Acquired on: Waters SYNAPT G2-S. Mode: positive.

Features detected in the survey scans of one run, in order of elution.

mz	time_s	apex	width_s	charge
832.633	815	4.8e3	29	-
673.488	815	4.7e3	44	-
744.578	815	4.5e3	70	-
533.386	815	3.8e3	283	-
695.494	815	3.5e3	26	-
783.573	818	1.2e4	84	1
284.294	818	1.1e4	376	-
505.388	818	9.5e3	38	-
391.285	818	9.3e3	183	-
113.133	818	8.6e3	200	-
279.159	818	6.8e3	67	-
496.876	818	5.2e3	40	2
629.458	818	5.1e3	35	-
475.324	818	4.6e3	203	-
656.537	818	4.6e3	64	-
474.863	818	4.2e3	32	-
772.612	821	1.1e4	35	1
728.590	821	9.5e3	35	1
368.425	821	9.5e3	35	-
393.299	821	9.0e3	379	-
71.086	821	8.0e3	270	-
167.034	821	7.1e3	119	-
336.326	821	6.0e3	203	-
85.101	821	5.3e3	32	-
596.508	821	4.8e3	26	-
678.476	821	4.1e3	302	-
906.686	821	4.1e3	38	-
383.331	821	4.0e3	18	-
95.086	821	3.8e3	122	-
589.519	821	3.7e3	17	-
640.537	824	5.9e3	35	-
275.164	827	1.4e4	58	-
327.252	827	5.3e3	52	-
226.216	827	4.3e3	55	-
447.345	827	4.2e3	53	-
421.330	827	3.9e3	12	-
709.536	830	1.3e4	70	1
312.326	830	1.2e4	364	-
471.287	830	1.1e4	335	-
747.574	830	7.5e3	21	-
653.571	830	7.5e3	70	-
303.305	830	6.9e3	206	-
715.546	830	5.8e3	81	-
433.331	830	5.8e3	46	-
491.373	830	4.5e3	29	-
329.324	830	4.4e3	35	-
612.555	830	4.0e3	18	-
569.382	830	3.7e3	12	-
604.506	833	1.4e4	70	-
300.290	833	1.1e4	168	-
589.531	833	1.0e4	67	-
729.565	833	7.1e3	69	1
455.337	833	7.0e3	162	-
638.572	833	6.9e3	32	-
724.607	833	6.4e3	70	-
397.295	833	6.0e3	142	-
254.248	833	5.4e3	110	-
652.586	833	4.5e3	12	-
141.164	833	4.1e3	29	-
494.565	836	9.1e3	40	-
485.302	836	8.6e3	72	-
745.540	836	8.3e3	81	1
366.373	836	7.3e3	55	-
621.444	836	5.5e3	242	-
564.644	836	5.4e3	35	-
605.478	836	5.2e3	72	-
451.342	836	5.2e3	64	-
269.248	836	5.1e3	73	-
439.378	836	4.7e3	15	-
721.531	836	4.3e3	23	-
664.586	836	3.9e3	15	-
309.279	839	1.4e4	133	-
621.482	839	6.2e3	23	-
841.640	839	6.1e3	113	-
731.522	839	5.2e3	133	-
717.508	839	4.9e3	171	-
710.593	839	4.1e3	58	-
629.552	844	1.3e4	14	-
355.284	844	1.2e4	98	-
712.607	844	1.1e4	76	1
649.478	844	1.1e4	70	1
628.551	844	1.0e4	67	-
811.599	844	9.9e3	64	1
749.584	844	6.5e3	46	-
654.601	844	4.6e3	32	-
735.520	844	4.4e3	70	-
728.599	844	4.4e3	40	-
743.577	844	4.1e3	58	-
738.623	844	4.0e3	64	-
726.623	847	1.2e4	61	1
691.494	847	9.6e3	84	1
309.326	847	8.8e3	49	-
654.571	847	7.5e3	70	-
665.529	847	7.2e3	72	-
631.527	847	7.2e3	61	-
749.560	847	5.4e3	52	-
576.475	847	5.3e3	81	-
780.633	847	4.6e3	32	-
519.439	847	4.1e3	38	-
591.439	847	4.0e3	26	-
409.379	847	4.0e3	23	-
716.549	847	3.8e3	72	-
675.512	850	8.3e3	78	-
536.612	850	7.5e3	52	-
548.612	850	7.2e3	49	-
553.638	850	6.9e3	58	-
773.572	850	6.1e3	50	-
517.460	850	4.9e3	52	-
647.498	850	4.7e3	26	-
284.266	850	4.6e3	93	-
869.672	850	4.3e3	61	-
296.295	850	4.3e3	87	-
739.568	853	9.6e3	69	1
427.304	853	7.2e3	282	-
575.467	853	6.1e3	67	-
757.593	853	5.6e3	47	-
638.609	853	5.0e3	29	-
690.534	853	5.0e3	81	-
682.632	853	4.8e3	44	-
692.488	853	4.8e3	29	-
549.450	853	4.8e3	38	-
603.438	853	4.6e3	73	-
677.476	853	4.6e3	41	-
522.458	853	4.1e3	23	-
340.761	853	3.6e3	21	-
561.451	856	8.2e3	113	-
441.322	856	8.0e3	183	-
763.550	856	5.2e3	61	-
601.479	856	5.0e3	64	-
701.533	856	4.9e3	61	-
610.184	856	4.4e3	41	-
696.575	856	4.3e3	50	-
787.587	859	1.2e4	46	-
771.610	859	1.1e4	41	-
563.466	859	8.9e3	142	-
766.654	859	8.7e3	41	-
736.538	859	7.4e3	61	-
560.505	859	7.3e3	78	-
670.560	859	7.2e3	69	-
561.495	859	6.8e3	90	-
587.466	859	6.2e3	72	-
676.517	859	4.2e3	44	-
727.482	862	1.4e4	55	1
493.389	862	1.2e4	49	-
797.628	862	1.2e4	41	1
743.457	862	1.2e4	52	1
792.669	862	1.0e4	38	1
635.498	862	9.5e3	23	-
577.481	862	9.0e3	84	-
559.514	862	7.1e3	63	-
680.481	862	5.6e3	64	-
722.521	862	4.9e3	47	-
548.472	862	4.6e3	47	-
647.524	862	4.5e3	12	-
537.534	865	1.4e4	69	-
641.512	865	1.3e4	84	1
689.530	865	9.6e3	90	-
646.544	865	9.5e3	20	-
411.311	865	9.5e3	159	-
469.351	865	8.2e3	95	-
925.694	865	7.2e3	14	-
602.522	865	7.0e3	84	-
749.533	865	5.8e3	93	-
536.474	865	4.6e3	50	-
613.484	865	4.6e3	32	-
721.594	868	1.4e4	49	1
631.559	868	7.4e3	55	-
671.562	868	6.2e3	20	-
777.560	868	6.0e3	96	-
681.602	868	5.9e3	40	-
281.248	868	4.5e3	90	-
615.496	873	1.3e4	93	1
439.341	873	1.1e4	116	-
483.368	873	1.1e4	107	-
633.542	873	8.0e3	43	-
538.522	873	8.0e3	72	-
579.361	873	6.3e3	174	-
549.522	873	4.3e3	44	-
603.497	876	9.6e3	96	-
737.565	876	7.9e3	49	-
327.289	876	7.5e3	96	-
749.591	876	5.6e3	32	-
777.617	876	5.3e3	29	-
793.593	876	4.9e3	29	-
951.707	876	4.6e3	14	-
759.609	879	7.7e3	49	1
593.551	879	6.7e3	43	-
876.800	882	7.8e3	26	-
481.392	882	6.0e3	58	-
511.399	882	5.4e3	40	-
646.603	882	5.3e3	35	-
801.602	882	4.0e3	21	-
785.624	882	3.6e3	18	-
409.332	885	9.7e3	38	-
927.710	885	7.9e3	18	1
708.613	885	6.9e3	32	-
713.568	885	6.0e3	32	-
805.602	885	4.4e3	29	-
569.434	885	4.3e3	52	-
675.498	885	4.2e3	15	-
